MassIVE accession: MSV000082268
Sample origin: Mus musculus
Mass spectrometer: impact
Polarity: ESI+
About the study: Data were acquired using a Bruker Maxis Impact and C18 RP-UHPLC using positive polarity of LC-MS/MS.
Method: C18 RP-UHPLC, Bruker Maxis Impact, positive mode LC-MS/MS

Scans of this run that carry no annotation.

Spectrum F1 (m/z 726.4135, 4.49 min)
#mass/charge;I %
150.061;24
169.137;31
197.132;57
199.111;38
227.106;100
249.131;23
296.202;70
326.176;42
342.187;28
395.272;35
455.273;27
475.229;49
583.332;49
584.335;20

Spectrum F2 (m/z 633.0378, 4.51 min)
#mass/charge;I %
86.099;27
116.073;16
136.078;52
169.136;36
183.152;13
197.132;24
202.090;14
231.175;30
279.139;100
280.143;19
307.134;60
308.138;11
436.180;22
510.810;12

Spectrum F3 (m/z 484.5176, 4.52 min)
#mass/charge;I %
86.098;16
116.072;27
136.078;100
151.078;14
169.136;18
202.089;20
227.108;13
245.119;18
279.138;77
280.140;16
307.133;29
436.181;15
457.738;20
458.240;14

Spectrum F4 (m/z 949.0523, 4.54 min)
#mass/charge;I %
136.078;27
169.136;30
197.132;30
211.148;23
231.174;28
279.139;98
307.134;100
436.179;60
441.315;34
615.881;23
730.964;33
731.467;27
745.390;25
949.052;84

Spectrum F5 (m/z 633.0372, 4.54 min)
#mass/charge;I %
70.067;25
86.098;29
116.073;17
136.077;57
169.136;42
187.112;24
197.132;29
229.159;20
231.175;35
243.176;35
279.138;100
280.138;17
307.134;65
436.177;20

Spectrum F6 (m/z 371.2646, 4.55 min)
#mass/charge;I %
107.087;15
119.087;21
133.103;19
145.104;23
147.119;19
159.119;25
171.120;17
173.136;14
185.136;18
199.151;26
213.167;33
227.183;17
355.269;100
371.265;24

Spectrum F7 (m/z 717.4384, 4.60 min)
#mass/charge;I %
169.136;31
197.133;59
199.113;45
227.107;100
231.175;25
296.202;93
326.178;47
342.188;33
395.272;37
455.271;32
457.276;58
492.326;18
583.335;58
584.338;20

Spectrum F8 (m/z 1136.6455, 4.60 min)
#mass/charge;I %
147.079;8
260.166;7
342.188;10
455.274;14
504.292;6
601.346;100
602.349;35
603.351;8
638.364;8
700.415;7
887.984;6
888.485;5
1032.630;9
1033.634;5

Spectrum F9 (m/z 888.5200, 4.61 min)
#mass/charge;I %
173.132;30
187.148;10
201.127;30
215.144;12
229.159;100
230.163;13
284.166;27
302.177;34
303.180;6
397.252;14
415.263;7
439.302;6
607.333;6
888.521;8

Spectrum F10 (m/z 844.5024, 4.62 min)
#mass/charge;I %
183.153;34
187.148;95
188.151;10
211.149;42
215.144;47
245.191;12
316.193;10
342.246;100
343.249;22
431.223;17
530.293;8
552.387;11
778.955;8
844.503;25

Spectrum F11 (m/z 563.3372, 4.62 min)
#mass/charge;I %
70.068;6
86.098;12
110.073;17
132.104;11
183.153;18
187.148;100
188.150;12
211.149;9
215.143;21
217.087;7
245.192;6
251.156;5
342.246;6
431.223;5

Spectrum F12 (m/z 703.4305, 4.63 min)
#mass/charge;I %
86.099;70
136.078;100
169.137;31
181.100;34
183.153;31
199.185;89
211.148;27
227.180;98
231.175;84
258.114;35
292.135;76
421.181;54
647.352;53
648.354;23
